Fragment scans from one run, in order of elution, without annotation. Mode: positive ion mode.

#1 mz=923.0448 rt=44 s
strong (>30%): 677.9764 789.9917

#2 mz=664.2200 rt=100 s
strong (>30%): 345.0957
medium (5-30%): 342.0908 346.1006 351.0963
weak (<5%): 305.1072 327.0893

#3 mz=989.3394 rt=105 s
strong (>30%): 345.0966
medium (5-30%): 342.0880 346.1003 503.1398
weak (<5%): 347.1017 363.1048 494.1382 504.1441

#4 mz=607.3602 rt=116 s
strong (>30%): 307.2142 489.3220 507.3276

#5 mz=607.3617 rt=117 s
strong (>30%): 307.2106 407.2239 507.3265 563.3542

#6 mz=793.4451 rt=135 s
strong (>30%): 296.1983 379.2348 575.3550
medium (5-30%): 183.1120 325.0962 329.7045 380.2364 492.3182 493.3229 524.1897 535.7809 549.7698 550.2766 576.3624 606.3173 606.8158 607.3057 637.2770 641.8416 642.3400 658.3882 708.3077

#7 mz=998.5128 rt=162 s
strong (>30%): 183.1130 296.2000 379.2352 575.3585
medium (5-30%): 184.1157 268.2028 280.1681 297.2006 338.1499 380.2379 381.2421 492.3220 493.3235 560.7595 576.3563 658.3930 765.2745 766.2780 996.8022
weak (<5%): 393.2520 996.1327 996.4761

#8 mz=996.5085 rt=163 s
strong (>30%): 296.1985 379.2383
medium (5-30%): 169.1321 183.1120 197.1277 269.1224 280.1700 297.2014 373.1349 380.2401 381.2408 492.3159 493.3254 524.1983 560.7617 575.3550 576.3582 743.3010 765.2787
weak (<5%): 184.1174

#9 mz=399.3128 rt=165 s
strong (>30%): 159.0746
medium (5-30%): 269.2227 341.3003 381.2894

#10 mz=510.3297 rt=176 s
strong (>30%): 466.3224 467.3254
medium (5-30%): 185.0970 210.1062 211.1099 407.2480 468.3240
weak (<5%): 151.0295 152.0363 153.1215 164.0256 183.1741 186.1023 225.0830 227.2056 266.1454 408.2527

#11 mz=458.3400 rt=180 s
strong (>30%): 241.2296 259.2412
medium (5-30%): 242.2315 260.2431 329.2819
weak (<5%): 198.2211 199.2173 271.2775 312.2666 330.2875 334.2516

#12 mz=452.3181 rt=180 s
strong (>30%): 210.1069 311.2612 349.2431 408.3179
medium (5-30%): 151.0291 153.1228 164.0254 185.0985 211.1101 223.0958 280.2669 290.2612 312.2651 350.2443 409.3200 410.3157
weak (<5%): 152.0330 165.0277 212.1118 276.2495 291.2670 351.2389

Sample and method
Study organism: Actnobacteria
Instrument: Bruker micrOTOF-QII
Preparation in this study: Marine actinobacterial strains cultured and extracted; analysed by LC-MS on a Bruker micrOTOF-QII.
Method: Bruker micrOTOF-QII LC-MS
Strain: CNH370
Dataset: Actinobacteria - 1000Strains
Repository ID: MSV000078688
